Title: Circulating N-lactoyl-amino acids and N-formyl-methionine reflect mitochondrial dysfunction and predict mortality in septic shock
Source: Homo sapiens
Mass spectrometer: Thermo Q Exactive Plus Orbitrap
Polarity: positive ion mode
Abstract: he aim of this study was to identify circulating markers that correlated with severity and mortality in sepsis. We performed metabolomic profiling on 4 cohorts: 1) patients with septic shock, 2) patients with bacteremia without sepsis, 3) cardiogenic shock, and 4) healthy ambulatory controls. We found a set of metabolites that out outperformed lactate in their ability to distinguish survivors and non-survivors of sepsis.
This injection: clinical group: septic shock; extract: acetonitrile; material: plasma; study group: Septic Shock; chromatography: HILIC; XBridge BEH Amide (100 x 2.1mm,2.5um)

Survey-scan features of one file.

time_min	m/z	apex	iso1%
4.42	470.217	8.0e6	28
4.42	87.100	4.1e6	3
4.44	86.097	6.8e7	0
4.44	133.105	9.7e6	6
4.44	221.045	2.2e6	6
4.44	199.064	2.1e6	8
4.46	130.086	2.9e7	7
4.46	84.081	4.2e6	5
4.48	86.060	1.8e6	-
4.50	104.107	2.9e6	-
4.50	175.058	1.7e6	-
4.52	244.079	1.1e7	9
4.52	146.081	8.9e6	6
4.52	168.063	6.4e6	7
4.52	139.050	1.6e6	-
4.52	260.053	1.5e6	9
4.54	221.158	3.3e7	11
4.54	218.139	2.2e7	11
4.54	158.118	6.5e6	8
4.56	150.058	5.1e7	5
4.56	133.032	1.4e7	5
4.56	104.053	5.2e6	5
4.56	456.202	2.6e6	27
4.58	246.095	2.3e6	8
4.58	262.038	1.3e6	10
4.60	254.139	7.4e6	12
4.60	259.094	5.5e6	-
4.60	275.068	4.6e6	-
4.62	133.105	2.4e6	-
4.62	119.083	1.3e6	-
4.64	118.086	3.4e8	0
4.64	235.165	1.7e7	9
4.64	257.147	1.5e7	10
4.64	140.068	1.4e7	5
4.64	283.163	1.0e7	12
4.64	221.186	4.8e6	13
4.64	275.196	4.0e6	12
4.64	249.181	3.8e6	12
4.64	309.178	3.0e6	-
4.64	156.042	1.8e6	6
4.64	271.163	1.2e6	-
4.66	144.102	2.7e8	0
4.66	261.181	2.8e7	13
4.66	145.105	2.1e7	3
4.66	119.090	1.9e7	5
4.66	287.196	1.6e7	15
4.66	247.202	6.8e6	14
4.66	166.084	5.1e6	8
4.70	202.155	9.2e6	9
4.70	156.077	1.6e6	-
4.72	176.139	7.1e6	9
4.72	98.096	1.5e6	7
4.74	411.049	3.4e6	11
4.76	104.107	1.5e8	0
4.76	105.110	7.8e6	3
4.76	179.005	3.5e6	6
4.76	119.049	3.1e6	7
4.76	380.095	2.9e6	14
4.78	182.081	1.0e8	10
4.78	165.055	1.8e7	10
4.78	136.076	1.7e7	8
4.78	123.044	6.0e6	6
4.78	134.118	2.2e6	7
4.78	158.067	2.0e6	-
4.78	91.054	1.8e6	8
4.78	391.101	1.7e6	15
4.78	348.069	1.3e6	24
4.80	72.081	2.7e6	-
4.82	138.055	5.5e7	8
4.82	509.177	8.0e6	24
4.82	246.108	6.0e6	11
4.84	350.085	2.7e7	15
4.84	148.097	2.1e7	6
4.84	366.058	9.9e6	15
4.84	345.129	7.6e6	17
4.84	152.071	5.9e6	8
4.84	386.156	5.0e6	13
4.84	328.103	2.9e6	17
4.84	122.081	1.5e6	-
4.84	119.016	1.5e6	-
4.86	445.182	2.2e7	20
4.86	475.192	5.9e6	22
4.86	130.086	4.0e6	6
4.86	188.103	2.5e6	7
4.86	485.163	1.9e6	24
4.86	74.024	1.5e6	-
4.88	72.081	5.4e7	0
4.88	160.097	4.2e7	7
4.88	212.103	4.6e6	10
4.88	155.082	3.9e6	7
4.88	158.067	3.6e6	3
4.88	218.150	3.3e6	9
4.88	171.076	3.0e6	-
4.88	73.084	2.6e6	-
4.88	354.191	2.1e6	23
4.88	243.101	2.0e6	8
4.88	118.082	1.7e6	-
4.88	118.083	1.6e6	-
4.90	126.022	3.9e7	2
4.90	254.139	3.0e6	13
4.90	262.165	2.5e6	12
4.90	148.004	2.3e6	-
4.90	259.094	2.2e6	15
4.92	275.068	1.6e6	13
4.94	171.077	6.3e7	8
4.94	104.071	1.0e7	5
4.94	316.137	1.7e6	12
4.97	204.123	2.5e8	10
4.97	207.142	9.9e7	9
4.97	85.028	3.2e6	5
4.97	226.105	1.7e6	11
4.99	72.081	3.5e6	-
4.99	146.081	1.7e6	-
5.01	229.155	7.1e7	12
5.01	138.053	5.0e6	-
5.01	180.049	3.4e6	6
5.01	219.027	3.4e6	7
5.03	130.086	1.6e7	6
5.03	212.103	3.2e6	10
5.03	162.112	2.4e6	-
5.03	233.063	1.9e6	9
5.03	169.986	1.7e6	-
5.03	84.081	1.3e6	9
5.05	116.071	7.8e8	0
5.05	117.074	4.4e7	2
5.05	70.065	1.7e7	9
5.05	199.069	2.1e6	-
5.05	175.108	1.8e6	7
5.07	203.053	1.5e8	6
5.07	205.068	1.2e7	7
5.07	241.155	5.0e6	13
5.07	383.116	2.3e6	16
5.07	173.092	2.2e6	8
5.07	350.085	1.9e6	-
5.07	389.136	1.9e6	9
5.09	209.073	5.2e7	-
5.09	70.065	1.0e7	-
5.09	186.113	7.5e6	9
5.09	244.079	6.3e6	-
5.09	126.022	5.9e6	-
5.09	182.081	5.5e6	-
5.09	174.124	3.4e6	7
5.09	208.069	3.2e6	-
5.09	148.097	2.7e6	-
5.09	250.099	2.4e6	-
5.09	158.067	2.0e6	-
5.09	122.081	1.8e6	-
5.09	182.048	1.4e6	-
5.11	648.336	1.6e6	39
5.11	626.354	1.2e6	34
5.13	141.066	1.4e8	7
5.13	282.120	9.3e6	12
5.13	248.149	5.4e6	11
5.13	188.128	2.8e6	10
5.13	198.088	1.7e6	-
5.13	204.087	1.4e6	12
5.15	147.048	1.8e7	7
5.15	164.074	1.5e7	6
5.15	157.061	1.3e7	6
5.15	204.134	8.5e6	8
5.15	430.171	2.3e6	20
5.15	435.126	1.9e6	23
5.17	198.097	1.1e7	7
5.17	180.087	5.4e6	6
5.17	312.111	4.2e6	15
5.17	204.118	3.9e6	-
5.17	186.107	2.0e6	-
5.17	318.131	1.6e6	-
5.17	145.050	1.5e6	-
5.19	247.093	7.2e7	9
5.19	104.071	3.2e7	9
5.19	269.074	1.7e6	12
5.19	414.054	1.5e6	20
5.19	143.082	1.4e6	-
5.23	252.078	4.9e6	9
5.23	286.120	2.1e6	-
5.23	132.066	1.3e6	-
5.23	277.090	1.3e6	-
5.25	162.113	1.4e7	7
5.25	230.096	1.3e7	9
5.25	106.086	4.6e6	4
5.25	146.093	3.6e6	5
5.25	263.074	2.7e6	8
5.26	344.134	2.5e6	16
5.26	302.121	2.5e6	-
5.26	246.091	2.4e6	-
5.26	128.071	2.3e6	5
5.26	396.109	2.2e6	13
5.26	240.061	1.5e6	-
5.26	413.141	1.2e6	18
5.28	280.139	2.2e7	12
5.28	169.036	1.7e7	6
5.28	269.125	1.4e7	12
5.28	286.159	7.9e6	6
5.28	134.081	2.4e6	6
5.28	592.318	1.8e6	26
5.30	114.092	1.5e6	7
5.32	122.081	5.3e6	4
5.32	131.118	3.7e6	6
5.32	548.292	2.6e6	25
